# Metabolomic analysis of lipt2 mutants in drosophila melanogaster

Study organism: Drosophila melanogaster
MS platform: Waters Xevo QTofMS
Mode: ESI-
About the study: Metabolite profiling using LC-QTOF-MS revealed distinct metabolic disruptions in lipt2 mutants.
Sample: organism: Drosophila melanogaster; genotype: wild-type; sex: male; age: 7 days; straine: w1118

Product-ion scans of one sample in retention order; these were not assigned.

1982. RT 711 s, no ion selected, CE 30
(59.0 | 999)
(72.9 | 142)
(73.0 | 142)
(89.0 | 142)
(92.9 | 534)
(99.0 | 142)
(100.9 | 249)
(101.0 | 212)
(103.0 | 142)
(108.9 | 427)
(117.0 | 300)
(127.0 | 383)
(141.0 | 712)
(143.0 | 178)
(157.0 | 285)
(158.1 | 178)
(160.8 | 214)
(162.8 | 285)

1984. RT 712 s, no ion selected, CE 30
(59.0 | 999)
(70.9 | 230)
(89.0 | 154)
(92.9 | 581)
(94.9 | 255)
(100.9 | 577)
(101.0 | 192)
(108.9 | 461)
(110.9 | 307)
(111.1 | 154)
(113.0 | 154)
(117.0 | 230)
(127.0 | 307)
(127.1 | 201)
(141.0 | 615)
(157.0 | 307)
(160.8 | 346)
(162.8 | 230)

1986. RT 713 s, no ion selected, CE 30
(59.0 | 999)
(70.9 | 143)
(79.0 | 114)
(87.0 | 114)
(89.0 | 228)
(92.9 | 342)
(94.9 | 141)
(100.9 | 285)
(108.9 | 257)
(110.9 | 200)
(113.0 | 200)
(117.0 | 143)
(126.1 | 143)
(141.0 | 314)
(143.0 | 143)
(160.8 | 308)
(162.8 | 228)
(258.8 | 146)

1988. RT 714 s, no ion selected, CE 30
(59.0 | 999)
(71.0 | 201)
(92.9 | 329)
(94.9 | 209)
(100.9 | 205)
(103.0 | 174)
(108.9 | 314)
(110.9 | 209)
(113.0 | 174)
(117.0 | 174)
(120.9 | 168)
(127.0 | 150)
(127.0 | 158)
(141.0 | 419)
(157.0 | 276)
(160.8 | 244)
(162.8 | 349)
(217.0 | 157)

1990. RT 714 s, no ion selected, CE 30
(55.7 | 92)
(59.0 | 999)
(92.9 | 270)
(94.9 | 272)
(100.9 | 216)
(103.0 | 308)
(108.9 | 247)
(110.9 | 247)
(111.1 | 123)
(113.0 | 247)
(117.0 | 123)
(118.9 | 154)
(127.0 | 154)
(141.0 | 278)
(157.0 | 247)
(160.8 | 154)
(162.8 | 247)
(203.1 | 123)

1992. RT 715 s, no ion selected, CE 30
(59.0 | 999)
(70.9 | 135)
(71.0 | 108)
(72.9 | 189)
(73.0 | 108)
(92.9 | 297)
(97.0 | 135)
(98.0 | 135)
(100.9 | 243)
(108.9 | 162)
(110.9 | 189)
(111.1 | 112)
(117.0 | 189)
(127.0 | 162)
(141.0 | 199)
(157.0 | 243)
(162.8 | 135)
(164.8 | 135)

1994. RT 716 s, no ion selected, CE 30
(59.0 | 999)
(73.0 | 214)
(85.0 | 265)
(87.0 | 161)
(92.9 | 506)
(94.9 | 482)
(100.9 | 524)
(103.0 | 482)
(108.9 | 482)
(110.9 | 214)
(111.1 | 268)
(113.0 | 321)
(127.0 | 483)
(141.0 | 701)
(143.0 | 268)
(157.0 | 214)
(162.8 | 429)
(181.1 | 268)

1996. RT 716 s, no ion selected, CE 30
(59.0 | 999)
(73.0 | 113)
(87.0 | 113)
(92.9 | 226)
(94.9 | 297)
(100.9 | 226)
(101.0 | 141)
(103.0 | 124)
(108.9 | 423)
(110.9 | 254)
(111.1 | 169)
(117.0 | 113)
(127.0 | 141)
(141.0 | 367)
(143.0 | 141)
(160.8 | 141)
(162.8 | 169)
(203.1 | 121)

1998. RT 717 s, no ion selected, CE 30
(59.0 | 999)
(60.0 | 143)
(89.0 | 143)
(92.9 | 371)
(100.9 | 171)
(101.0 | 143)
(108.9 | 228)
(110.9 | 228)
(117.0 | 171)
(119.0 | 171)
(127.0 | 143)
(141.0 | 371)
(157.0 | 257)
(160.9 | 143)
(162.8 | 143)
(181.1 | 143)
(814.4 | 428)
(850.4 | 143)

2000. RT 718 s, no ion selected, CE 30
(59.0 | 999)
(87.0 | 171)
(92.9 | 512)
(94.9 | 254)
(100.9 | 206)
(103.0 | 171)
(108.9 | 341)
(110.9 | 341)
(114.0 | 171)
(118.9 | 213)
(127.0 | 427)
(141.0 | 352)
(157.0 | 299)
(160.8 | 171)
(164.8 | 171)
(814.4 | 725)
(815.4 | 256)
(850.4 | 299)

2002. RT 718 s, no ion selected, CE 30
(59.0 | 999)
(71.0 | 160)
(73.0 | 160)
(92.9 | 375)
(94.9 | 360)
(100.9 | 360)
(101.0 | 200)
(108.9 | 320)
(110.9 | 200)
(127.0 | 280)
(130.9 | 280)
(141.0 | 719)
(169.1 | 240)
(814.4 | 561)
(815.4 | 719)
(850.4 | 240)
(851.4 | 289)
(852.4 | 280)

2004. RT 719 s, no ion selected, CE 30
(59.0 | 881)
(92.9 | 176)
(94.9 | 264)
(97.1 | 147)
(100.9 | 206)
(103.0 | 294)
(108.9 | 235)
(110.9 | 206)
(113.0 | 147)
(118.9 | 147)
(127.0 | 176)
(141.0 | 323)
(157.0 | 166)
(217.0 | 176)
(814.4 | 429)
(815.4 | 999)
(851.4 | 176)
(852.4 | 235)

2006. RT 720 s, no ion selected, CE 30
(59.0 | 607)
(94.9 | 202)
(97.0 | 177)
(100.9 | 206)
(103.0 | 152)
(108.9 | 152)
(110.9 | 152)
(113.0 | 106)
(127.0 | 177)
(141.0 | 363)
(143.0 | 126)
(814.4 | 557)
(815.4 | 999)
(816.4 | 632)
(850.4 | 324)
(851.4 | 190)
(852.4 | 152)
(853.4 | 106)

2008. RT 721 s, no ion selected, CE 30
(59.0 | 583)
(89.0 | 83)
(92.9 | 195)
(94.9 | 133)
(97.0 | 117)
(103.0 | 100)
(108.9 | 122)
(110.9 | 113)
(111.1 | 100)
(117.0 | 100)
(139.1 | 100)
(141.0 | 216)
(157.0 | 85)
(814.5 | 259)
(815.4 | 999)
(816.4 | 383)
(850.4 | 150)
(853.4 | 216)

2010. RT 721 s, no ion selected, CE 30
(59.0 | 666)
(89.0 | 111)
(92.9 | 222)
(94.9 | 222)
(97.0 | 138)
(100.9 | 185)
(103.0 | 111)
(108.9 | 190)
(118.9 | 92)
(141.0 | 204)
(157.0 | 92)
(217.0 | 92)
(784.5 | 92)
(814.4 | 551)
(815.4 | 999)
(816.4 | 351)
(817.4 | 148)
(850.4 | 166)

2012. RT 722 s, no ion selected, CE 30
(59.0 | 651)
(70.9 | 139)
(92.9 | 195)
(94.9 | 209)
(100.9 | 414)
(103.0 | 163)
(108.9 | 163)
(110.9 | 228)
(113.0 | 139)
(127.0 | 139)
(141.0 | 279)
(162.8 | 139)
(814.4 | 488)
(815.4 | 999)
(816.4 | 325)
(850.4 | 232)
(851.4 | 186)
(853.4 | 209)

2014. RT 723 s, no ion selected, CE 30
(59.0 | 575)
(79.0 | 150)
(92.9 | 100)
(94.9 | 174)
(100.9 | 345)
(103.0 | 110)
(108.9 | 225)
(110.9 | 100)
(113.0 | 125)
(117.0 | 150)
(127.0 | 200)
(141.0 | 300)
(160.8 | 150)
(784.4 | 125)
(814.4 | 350)
(815.4 | 999)
(816.4 | 524)
(850.4 | 175)

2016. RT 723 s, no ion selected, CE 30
(59.0 | 999)
(92.9 | 246)
(97.0 | 176)
(100.9 | 317)
(101.0 | 176)
(110.9 | 176)
(113.0 | 211)
(141.0 | 527)
(157.0 | 492)
(194.1 | 176)
(721.0 | 176)
(814.4 | 844)
(815.4 | 774)
(816.4 | 176)
(850.4 | 422)
(851.4 | 211)
(852.4 | 176)
(853.4 | 176)

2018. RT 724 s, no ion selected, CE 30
(59.0 | 999)
(72.9 | 128)
(92.9 | 179)
(94.9 | 154)
(100.9 | 276)
(103.0 | 179)
(108.9 | 154)
(127.0 | 154)
(129.0 | 128)
(141.0 | 265)
(143.0 | 175)
(157.0 | 102)
(181.1 | 205)
(814.5 | 315)
(815.5 | 512)
(816.4 | 154)
(850.4 | 128)
(852.4 | 102)

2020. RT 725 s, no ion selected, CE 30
(59.0 | 999)
(73.0 | 214)
(92.9 | 500)
(94.9 | 214)
(100.9 | 500)
(101.0 | 178)
(103.0 | 392)
(108.9 | 321)
(110.9 | 357)
(117.0 | 178)
(130.9 | 178)
(141.0 | 500)
(157.0 | 214)
(194.1 | 178)
(814.5 | 535)
(815.4 | 642)
(816.5 | 214)
(850.4 | 156)

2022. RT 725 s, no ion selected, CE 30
(59.0 | 999)
(73.0 | 170)
(86.1 | 136)
(92.9 | 435)
(94.9 | 136)
(100.9 | 375)
(103.0 | 170)
(108.0 | 136)
(108.9 | 239)
(110.9 | 174)
(117.0 | 230)
(118.9 | 238)
(127.0 | 273)
(129.0 | 205)
(141.0 | 273)
(814.4 | 580)
(815.4 | 205)
(850.4 | 273)

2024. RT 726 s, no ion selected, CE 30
(59.0 | 999)
(73.0 | 269)
(85.0 | 230)
(92.9 | 384)
(94.9 | 269)
(100.9 | 346)
(101.0 | 269)
(103.0 | 192)
(108.9 | 192)
(117.0 | 230)
(118.9 | 192)
(127.0 | 269)
(130.9 | 192)
(141.0 | 500)
(160.8 | 269)
(814.4 | 423)
(815.4 | 192)
(850.4 | 192)

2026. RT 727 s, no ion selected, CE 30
(59.0 | 999)
(72.9 | 129)
(73.0 | 517)
(85.0 | 290)
(87.0 | 161)
(92.9 | 226)
(94.9 | 322)
(100.9 | 161)
(108.9 | 354)
(117.0 | 233)
(120.9 | 193)
(127.0 | 282)
(141.0 | 330)
(157.0 | 258)
(171.1 | 161)
(814.4 | 419)
(815.4 | 158)
(850.4 | 161)

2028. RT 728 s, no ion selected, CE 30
(59.0 | 999)
(72.0 | 156)
(73.0 | 843)
(85.0 | 343)
(92.9 | 233)
(94.9 | 312)
(100.9 | 400)
(101.0 | 166)
(113.0 | 171)
(118.9 | 156)
(127.0 | 250)
(141.0 | 437)
(157.0 | 156)
(170.1 | 375)
(171.1 | 281)
(814.4 | 219)
(882.9 | 219)
(883.4 | 132)

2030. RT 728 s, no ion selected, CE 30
(59.0 | 999)
(73.0 | 946)
(85.0 | 443)
(87.0 | 315)
(92.9 | 362)
(94.9 | 473)
(100.9 | 421)
(103.0 | 368)
(108.9 | 315)
(110.9 | 447)
(126.1 | 315)
(127.0 | 631)
(141.0 | 526)
(170.1 | 579)
(171.1 | 631)
(814.5 | 421)
(882.9 | 368)
(883.4 | 378)

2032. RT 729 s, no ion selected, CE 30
(59.0 | 999)
(72.0 | 279)
(73.0 | 628)
(85.0 | 236)
(92.9 | 279)
(94.9 | 419)
(100.9 | 292)
(108.9 | 220)
(110.9 | 314)
(111.1 | 209)
(113.0 | 174)
(117.0 | 244)
(118.9 | 174)
(141.0 | 419)
(148.1 | 174)
(170.1 | 209)
(171.1 | 174)
(814.5 | 244)

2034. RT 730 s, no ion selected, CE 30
(59.0 | 999)
(70.9 | 125)
(72.0 | 156)
(73.0 | 250)
(91.1 | 156)
(92.9 | 250)
(94.9 | 125)
(100.9 | 281)
(102.9 | 250)
(108.9 | 187)
(110.9 | 219)
(125.1 | 176)
(127.0 | 219)
(141.0 | 172)
(157.0 | 156)
(162.8 | 171)
(192.1 | 343)
(882.9 | 156)

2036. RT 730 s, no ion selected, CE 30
(59.0 | 999)
(73.0 | 229)
(85.0 | 171)
(87.0 | 114)
(92.9 | 279)
(94.9 | 314)
(100.9 | 371)
(103.0 | 171)
(108.9 | 143)
(117.0 | 171)
(127.0 | 143)
(141.0 | 485)
(157.0 | 171)
(192.1 | 171)
(194.1 | 133)
(882.9 | 171)
(883.4 | 143)
(884.0 | 143)

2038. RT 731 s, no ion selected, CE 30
(59.0 | 999)
(73.0 | 236)
(85.0 | 234)
(92.9 | 511)
(94.9 | 236)
(100.9 | 472)
(107.1 | 309)
(108.9 | 432)
(117.0 | 354)
(127.0 | 197)
(129.0 | 197)
(133.0 | 236)
(141.0 | 432)
(170.1 | 197)
(181.1 | 197)
(233.0 | 275)
(814.4 | 236)
(883.4 | 275)

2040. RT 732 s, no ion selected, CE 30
(59.0 | 999)
(70.9 | 166)
(71.0 | 166)
(73.0 | 291)
(79.0 | 166)
(92.9 | 541)
(94.9 | 534)
(100.9 | 500)
(103.0 | 208)
(108.9 | 250)
(110.9 | 208)
(111.1 | 208)
(117.0 | 285)
(125.1 | 208)
(141.0 | 791)
(233.0 | 291)
(814.5 | 208)
(883.4 | 208)
